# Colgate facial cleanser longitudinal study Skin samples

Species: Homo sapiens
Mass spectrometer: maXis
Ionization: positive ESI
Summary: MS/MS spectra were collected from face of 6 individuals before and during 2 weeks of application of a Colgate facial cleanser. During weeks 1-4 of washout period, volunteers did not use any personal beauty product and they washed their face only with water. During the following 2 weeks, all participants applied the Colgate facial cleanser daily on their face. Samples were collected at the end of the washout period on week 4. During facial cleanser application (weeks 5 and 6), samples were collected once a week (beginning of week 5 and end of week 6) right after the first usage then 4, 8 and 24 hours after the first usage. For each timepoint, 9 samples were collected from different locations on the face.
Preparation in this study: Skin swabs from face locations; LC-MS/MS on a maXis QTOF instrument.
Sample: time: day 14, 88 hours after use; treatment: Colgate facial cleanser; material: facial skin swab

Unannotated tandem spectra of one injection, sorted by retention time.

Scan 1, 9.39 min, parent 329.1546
- (77.0361 21)
- (119.9920 8)
- (181.0775 16)
- (196.1501 19)
- (205.1931 16)
- (213.1836 12)
- (219.1329 19)
- (252.9251 11)
- (272.1983 10)
- (272.9296 18)
- (281.1407 27)
- (285.0309 18)
- (287.0531 14)
- (304.1891 21)
- (327.2151 7)
- (327.2546 40)
- (329.1573 100)

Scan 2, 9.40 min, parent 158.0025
- (106.9905 79)
- (113.9610 31)
- (117.9560 79)
- (121.9694 32)
- (125.0060 100)

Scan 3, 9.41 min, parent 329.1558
- (170.9876 11)
- (175.1121 9)
- (237.1046 11)
- (242.0616 10)
- (243.1348 8)
- (268.0728 9)
- (270.0628 10)
- (283.1528 15)
- (287.1802 11)
- (287.3265 4)
- (304.1839 11)
- (327.2505 17)
- (329.1596 100)

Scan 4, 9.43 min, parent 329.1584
- (101.0578 3)
- (128.9740 9)
- (215.1292 8)
- (221.1198 10)
- (262.8936 10)
- (283.1187 8)
- (289.0479 2)
- (304.9143 3)
- (306.9136 3)
- (306.9867 12)
- (327.1743 5)
- (327.2488 8)
- (329.1542 100)

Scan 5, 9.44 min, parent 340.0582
- (97.0971 14)
- (109.0651 18)
- (132.0997 21)
- (175.1126 12)
- (179.0224 19)
- (181.0457 11)
- (197.0452 15)
- (212.9695 16)
- (215.1186 10)
- (225.0334 15)
- (241.0295 11)
- (245.2326 14)
- (280.2618 10)
- (283.2652 15)
- (307.2265 11)
- (312.0160 24)
- (315.9315 12)
- (322.2897 14)
- (333.0801 15)
- (338.1080 10)
- (338.3214 13)
- (340.0571 100)

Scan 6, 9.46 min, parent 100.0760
- (83.0864 16)
- (100.0743 100)

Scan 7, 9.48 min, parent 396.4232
- (95.0475 11)
- (101.0990 6)
- (124.0883 8)
- (149.0623 14)
- (223.0948 7)
- (225.0902 7)
- (241.1942 10)
- (262.1691 6)
- (298.0218 5)
- (300.8955 5)
- (308.1266 8)
- (312.3254 7)
- (334.9146 5)
- (349.8292 10)
- (352.8640 7)
- (354.7749 7)
- (355.2104 7)
- (360.2429 9)
- (371.9794 6)
- (373.8465 5)
- (379.2897 6)
- (396.4226 100)

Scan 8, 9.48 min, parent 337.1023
- (99.0761 44)
- (109.0942 40)
- (111.0839 57)
- (176.1136 41)
- (183.1342 27)
- (193.1979 28)
- (205.0358 30)
- (208.9520 27)
- (222.9626 33)
- (230.9303 38)
- (233.0782 31)
- (234.0646 33)
- (237.0824 45)
- (284.2043 33)
- (307.1352 40)
- (315.0457 25)
- (319.2201 25)
- (319.2410 21)
- (320.9799 32)
- (331.2055 29)
- (335.1830 34)
- (335.2169 100)

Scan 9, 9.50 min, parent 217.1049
- (151.9408 21)
- (157.9276 10)
- (169.9915 17)
- (173.0519 22)
- (190.0006 3)
- (217.1072 100)

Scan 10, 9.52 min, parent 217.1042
- (115.9999 20)
- (154.9964 26)
- (156.9821 19)
- (169.9847 31)
- (170.1218 29)
- (174.9810 21)
- (195.9995 17)
- (214.1474 5)
- (217.1037 100)

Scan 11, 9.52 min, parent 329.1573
- (93.0417 10)
- (174.8937 4)
- (197.0797 19)
- (198.9267 12)
- (265.2500 15)
- (265.8812 10)
- (274.3454 12)
- (284.2682 9)
- (304.9033 12)
- (305.9600 11)
- (311.1283 10)
- (327.2543 36)
- (329.1580 100)

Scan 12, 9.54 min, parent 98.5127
- (97.9905 100)

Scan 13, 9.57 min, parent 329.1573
- (95.0470 22)
- (104.0723 23)
- (139.0773 28)
- (141.0871 25)
- (181.0849 30)
- (203.0635 19)
- (240.0624 18)
- (245.1397 9)
- (268.1284 12)
- (268.2514 10)
- (281.8987 21)
- (283.1494 19)
- (284.0720 17)
- (289.9563 19)
- (293.1712 24)
- (294.1754 19)
- (295.1556 15)
- (307.1783 11)
- (327.0761 22)
- (327.2156 14)
- (327.2491 30)
- (329.1567 100)

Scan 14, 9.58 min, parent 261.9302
- (99.0827 78)
- (135.0335 100)
- (179.1640 71)
- (213.0971 67)
- (216.9792 49)
- (217.1032 16)
- (242.1061 45)
- (260.1776 73)

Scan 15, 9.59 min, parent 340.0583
- (135.1077 13)
- (153.1324 21)
- (175.1099 11)
- (185.1050 12)
- (197.0510 6)
- (219.2099 18)
- (225.0405 9)
- (228.0131 5)
- (253.1435 13)
- (272.9935 12)
- (282.2438 17)
- (296.3035 15)
- (300.7533 13)
- (311.1866 10)
- (317.9981 8)
- (321.2615 4)
- (331.2186 3)
- (338.1250 16)
- (338.2722 12)
- (338.3477 54)
- (340.0596 100)

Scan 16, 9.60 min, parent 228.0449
- (164.9649 22)
- (167.0972 6)
- (171.1434 26)
- (175.1531 30)
- (191.1024 20)
- (191.1458 24)
- (200.0801 19)
- (223.9314 21)
- (228.0441 100)

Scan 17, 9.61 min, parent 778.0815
- (97.0630 9)
- (115.0735 15)
- (147.0987 9)
- (157.1251 15)
- (175.1337 11)
- (193.1443 11)
- (227.2026 15)
- (236.9667 12)
- (278.9933 9)
- (296.2863 9)
- (297.2734 10)
- (445.2352 9)
- (449.9574 20)
- (469.9619 10)
- (544.9447 8)
- (561.9836 25)
- (576.2961 9)
- (693.9854 100)
- (694.9962 31)
- (736.0336 25)
- (775.5707 14)
- (778.0818 37)

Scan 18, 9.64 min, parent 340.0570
- (117.0698 7)
- (151.0338 7)
- (165.1625 9)
- (174.9902 5)
- (203.0525 4)
- (225.0389 14)
- (226.0442 8)
- (233.0706 5)
- (281.0353 8)
- (297.1428 5)
- (303.3005 7)
- (311.1935 7)
- (317.1675 4)
- (320.2443 5)
- (325.1687 7)
- (329.2171 7)
- (337.8065 5)
- (338.1144 13)
- (338.1791 7)
- (338.2451 12)
- (338.3436 28)
- (340.0569 100)

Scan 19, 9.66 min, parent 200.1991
- (106.9932 50)
- (125.0659 59)
- (148.0223 100)
- (157.9985 39)
- (159.9680 94)
- (176.0071 54)
- (176.9730 14)
- (177.9850 51)
- (182.0812 38)
- (195.9924 59)

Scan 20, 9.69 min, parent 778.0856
- (97.0620 9)
- (113.0565 13)
- (173.1524 12)
- (177.1148 9)
- (233.9759 10)
- (245.9517 11)
- (264.1695 9)
- (267.0027 12)
- (277.0987 9)
- (308.1425 9)
- (331.9761 9)
- (349.2586 11)
- (379.2442 11)
- (429.9392 9)
- (449.9581 19)
- (693.9896 100)
- (694.9924 15)
- (736.0340 36)
- (736.0833 13)
- (737.0362 13)
- (775.5767 20)
- (778.0888 58)

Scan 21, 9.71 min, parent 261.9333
- (149.0194 20)
- (184.1058 96)
- (184.8832 71)
- (186.8813 75)
- (220.0440 96)
- (232.0730 83)
- (239.9689 100)
- (258.0184 56)
- (260.2809 37)

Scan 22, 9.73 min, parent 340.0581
- (126.0514 12)
- (142.0794 6)
- (197.0416 8)
- (199.0322 9)
- (238.0470 11)
- (241.0948 10)
- (253.9141 3)
- (255.0464 5)
- (277.1874 5)
- (295.0294 9)
- (311.8977 10)
- (319.0087 13)
- (322.2714 7)
- (329.2022 16)
- (338.1101 49)
- (338.3324 15)
- (340.0587 100)

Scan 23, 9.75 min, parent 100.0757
- (83.0868 13)
- (100.0763 100)

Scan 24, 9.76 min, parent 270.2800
- (90.0520 50)
- (95.0849 48)
- (165.0889 77)
- (194.9082 70)
- (210.9450 78)
- (240.9134 63)
- (246.9539 100)
- (247.8662 37)
- (255.1303 53)

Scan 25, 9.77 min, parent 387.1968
- (113.0588 22)
- (140.0322 14)
- (153.0544 7)
- (183.0688 15)
- (236.0019 12)
- (238.9069 8)
- (240.0627 12)
- (254.9377 11)
- (297.1592 11)
- (311.1871 11)
- (313.2198 10)
- (321.1613 10)
- (327.0712 15)
- (327.1597 6)
- (339.3490 8)
- (350.2432 9)
- (365.2324 14)
- (369.2279 9)
- (385.1386 7)
- (385.2523 34)
- (385.2998 25)
- (387.1954 100)

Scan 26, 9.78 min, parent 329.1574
- (126.1339 25)
- (149.9352 20)
- (163.1434 13)
- (189.0371 30)
- (226.2181 5)
- (256.0401 15)
- (264.8893 28)
- (270.1437 19)
- (279.0424 18)
- (283.0013 18)
- (288.7489 31)
- (305.1244 22)
- (305.8771 16)
- (311.2114 25)
- (318.8332 11)
- (327.1411 21)
- (327.2126 16)
- (327.2521 65)
- (329.1562 100)

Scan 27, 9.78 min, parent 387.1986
- (180.0623 8)
- (197.0870 23)
- (200.0551 15)
- (215.0560 18)
- (223.0686 18)
- (236.0605 8)
- (236.7758 30)
- (257.0973 15)
- (259.1001 11)
- (283.1620 13)
- (284.8562 13)
- (299.1970 14)
- (309.2068 13)
- (310.2758 16)
- (315.1006 18)
- (343.1539 24)
- (353.1894 5)
- (358.8289 7)
- (370.2746 13)
- (385.2081 15)
- (385.2603 24)
- (387.1970 100)

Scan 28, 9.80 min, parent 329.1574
- (116.1075 15)
- (119.0840 10)
- (124.0880 18)
- (137.0580 16)
- (174.9948 20)
- (183.9456 16)
- (205.0221 13)
- (216.8900 11)
- (219.9565 24)
- (220.9026 9)
- (227.1118 14)
- (255.1981 12)
- (262.8960 12)
- (271.2031 11)
- (287.0505 15)
- (302.0529 10)
- (304.1518 11)
- (311.1484 10)
- (320.9606 12)
- (327.1572 14)
- (327.2466 46)
- (329.1564 100)

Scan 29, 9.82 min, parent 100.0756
- (84.0883 42)
- (100.0742 100)

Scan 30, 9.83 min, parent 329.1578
- (98.9795 33)
- (160.8997 27)
- (189.8754 23)
- (193.8372 12)
- (240.8711 19)
- (254.0917 23)
- (266.8936 28)
- (283.1094 24)
- (283.1505 28)
- (284.1404 29)
- (299.1858 33)
- (306.0105 15)
- (327.2188 63)
- (327.2505 100)
- (327.3706 20)

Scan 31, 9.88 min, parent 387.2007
- (119.0499 25)
- (328.9680 16)
- (354.1883 15)
- (369.2442 18)
- (385.1171 9)
- (385.1865 22)
- (385.2576 43)
- (387.2000 100)

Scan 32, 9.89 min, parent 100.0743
- (100.0754 100)
- (100.1122 21)

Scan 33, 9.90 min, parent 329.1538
- (189.0745 74)
- (223.0893 16)
- (237.2193 69)
- (255.1174 61)
- (283.1575 52)
- (327.1426 56)
- (327.2216 63)
- (327.2549 100)

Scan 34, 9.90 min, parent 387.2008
- (141.0891 6)
- (194.0766 19)
- (248.1518 14)
- (292.9465 17)
- (327.1365 7)
- (350.1756 12)
- (363.8329 7)
- (371.0965 18)
- (385.1750 8)
- (385.2252 28)
- (385.2579 13)
- (385.2817 22)
- (385.3190 9)
- (387.2013 100)

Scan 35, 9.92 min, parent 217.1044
- (134.9635 10)
- (169.9835 5)
- (217.1063 100)

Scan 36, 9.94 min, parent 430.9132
- (90.9767 21)
- (158.9595 9)
- (223.0795 9)
- (226.9484 100)
- (227.9478 9)
- (251.9381 9)
- (268.0601 26)
- (269.0652 11)
- (270.0553 6)
- (286.9598 5)
- (294.9395 14)
- (309.0914 18)
- (332.0684 8)
- (390.8401 10)
- (429.0707 7)

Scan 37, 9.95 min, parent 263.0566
- (121.9721 26)
- (131.9646 14)
- (144.9841 49)
- (146.9849 10)
- (147.9832 5)
- (162.9953 33)
- (163.1924 3)
- (164.9927 18)
- (173.0936 7)
- (179.0380 10)
- (181.0016 80)
- (183.0026 14)
- (191.0119 14)
- (204.0197 100)
- (205.0273 14)
- (206.0239 20)
- (221.1077 4)
- (221.9252 5)
- (222.0232 14)

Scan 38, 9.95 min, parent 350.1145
- (186.9882 3)
- (210.0079 2)
- (211.0039 2)
- (212.0050 3)
- (213.0036 2)
- (227.0358 7)
- (228.0206 9)
- (229.0236 7)
- (231.0107 4)
- (233.9140 3)
- (245.0447 3)
- (251.0377 6)
- (268.0627 100)
- (269.0645 8)
- (270.0604 28)
- (292.0565 3)
- (308.8942 2)
- (309.0889 84)
- (310.0952 13)
- (311.0854 24)
- (326.1639 2)
- (350.1165 4)

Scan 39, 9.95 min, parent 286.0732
- (86.0976 16)
- (121.9676 21)
- (164.0027 18)
- (177.0112 18)
- (181.0403 12)
- (196.0299 17)
- (202.1409 11)
- (203.0215 15)
- (204.0184 83)
- (214.0141 41)
- (218.8489 13)
- (227.0331 100)
- (228.0250 13)
- (228.0437 17)
- (229.0305 10)
- (233.0583 15)
- (240.2353 24)
- (243.2271 14)
- (247.1727 16)
- (259.8766 15)
- (269.2443 18)
- (284.0835 59)

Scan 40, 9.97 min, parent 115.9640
- (91.9472 10)
- (92.5005 6)
- (95.5016 11)
- (104.5104 14)
- (115.9629 100)

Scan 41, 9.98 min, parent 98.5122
- (87.0057 40)
- (88.0067 100)
- (90.9456 75)
- (92.9477 45)
- (97.0091 91)

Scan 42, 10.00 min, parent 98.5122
- (87.0050 100)
- (90.9443 49)
- (96.0051 56)
- (97.0117 55)
